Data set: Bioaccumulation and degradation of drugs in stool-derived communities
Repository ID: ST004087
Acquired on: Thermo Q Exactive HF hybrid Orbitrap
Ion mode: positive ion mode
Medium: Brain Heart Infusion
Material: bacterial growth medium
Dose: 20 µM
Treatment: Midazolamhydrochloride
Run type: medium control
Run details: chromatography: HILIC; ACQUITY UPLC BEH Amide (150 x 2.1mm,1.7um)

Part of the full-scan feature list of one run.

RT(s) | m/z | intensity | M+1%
31 | 130.0863 | 9.6e5 | -
31 | 384.3471 | 7.2e5 | -
31 | 112.0182 | 6.6e5 | -
31 | 237.1234 | 5.2e5 | -
31 | 214.1437 | 4.5e5 | -
31 | 269.1496 | 3.9e5 | -
31 | 261.1599 | 3.6e5 | -
31 | 182.9753 | 3.5e5 | -
31 | 257.1859 | 3.9e6 | 15
31 | 124.0870 | 3.3e6 | -
31 | 271.2016 | 2.2e6 | -
31 | 185.1284 | 2.0e6 | -
31 | 155.0815 | 1.8e6 | -
31 | 121.0762 | 1.8e6 | -
31 | 166.0974 | 1.3e6 | -
31 | 206.1288 | 1.0e6 | -
31 | 196.0968 | 8.0e5 | -
31 | 153.0739 | 6.5e5 | -
31 | 110.5221 | 6.0e5 | -
31 | 97.5147 | 4.6e5 | -
31 | 305.1859 | 3.7e5 | -
31 | 228.0075 | 3.7e5 | -
31 | 368.0906 | 3.6e5 | -
31 | 235.1077 | 3.5e5 | -
31 | 208.0969 | 3.5e5 | -
31 | 313.1758 | 3.3e5 | -
32 | 60.0449 | 4.4e6 | 4
32 | 356.2543 | 3.3e6 | 20
32 | 236.1281 | 2.1e6 | -
32 | 275.1388 | 1.4e6 | -
32 | 239.1389 | 1.3e6 | -
32 | 172.0968 | 1.3e6 | -
32 | 98.0603 | 1.1e6 | -
32 | 398.2286 | 1.0e6 | -
32 | 158.1176 | 9.8e5 | -
32 | 291.1703 | 9.1e5 | -
32 | 390.2387 | 7.9e5 | -
32 | 225.1234 | 7.7e5 | -
32 | 226.1074 | 6.4e5 | -
32 | 287.1599 | 6.1e5 | -
32 | 273.1445 | 6.0e5 | -
32 | 279.1703 | 5.9e5 | -
32 | 326.2073 | 5.6e5 | -
32 | 289.1756 | 5.2e5 | -
32 | 70.0656 | 5.1e5 | -
32 | 180.1131 | 5.0e5 | -
32 | 222.1124 | 4.8e5 | -
32 | 142.1227 | 3.7e5 | -
32 | 251.1390 | 3.3e5 | -
32 | 169.0971 | 3.0e6 | -
32 | 188.1281 | 2.5e6 | -
32 | 285.1438 | 2.0e6 | -
32 | 116.0708 | 1.8e6 | -
32 | 112.0759 | 1.7e6 | -
32 | 342.2387 | 1.2e6 | -
32 | 452.1825 | 1.2e6 | -
32 | 171.1127 | 1.1e6 | -
32 | 310.0482 | 9.5e5 | -
32 | 312.0640 | 8.6e5 | -
32 | 111.0555 | 8.0e5 | -
32 | 324.1917 | 7.0e5 | -
32 | 299.1602 | 6.9e5 | -
32 | 300.1343 | 6.8e5 | -
32 | 343.2231 | 6.1e5 | -
32 | 265.1547 | 5.9e5 | -
32 | 212.1281 | 5.7e5 | -
32 | 475.2589 | 5.4e5 | -
32 | 223.1076 | 4.5e5 | -
32 | 321.1808 | 4.0e5 | -
32 | 229.1547 | 4.0e5 | -
32 | 335.1964 | 3.9e5 | -
32 | 141.1022 | 3.4e5 | -
32 | 241.1183 | 3.4e5 | -
32 | 81.0174 | 4.9e6 | -
32 | 384.2128 | 4.3e6 | 21
32 | 169.0608 | 1.9e6 | -
32 | 152.0342 | 1.8e6 | -
32 | 230.1388 | 1.5e6 | -
32 | 227.0113 | 1.4e6 | -
32 | 212.0917 | 1.4e6 | -
32 | 243.1702 | 1.1e6 | -
32 | 398.2646 | 7.4e5 | -
32 | 126.0914 | 7.1e5 | -
32 | 116.0820 | 6.3e5 | -
32 | 211.1078 | 6.1e5 | -
32 | 410.2283 | 5.2e5 | -
32 | 277.1547 | 4.1e5 | -
32 | 137.0710 | 3.3e5 | -
33 | 80.0211 | 3.7e6 | -
33 | 167.0815 | 2.1e6 | -
33 | 301.2121 | 1.5e6 | -
33 | 233.9883 | 8.9e5 | -
33 | 402.0747 | 8.2e5 | -
33 | 241.0269 | 8.1e5 | -
33 | 325.9781 | 5.7e5 | -
33 | 406.1950 | 5.7e5 | -
33 | 300.2017 | 5.1e5 | -
33 | 329.2070 | 4.3e5 | -
33 | 117.0059 | 4.2e6 | -
33 | 128.5138 | 4.1e6 | -
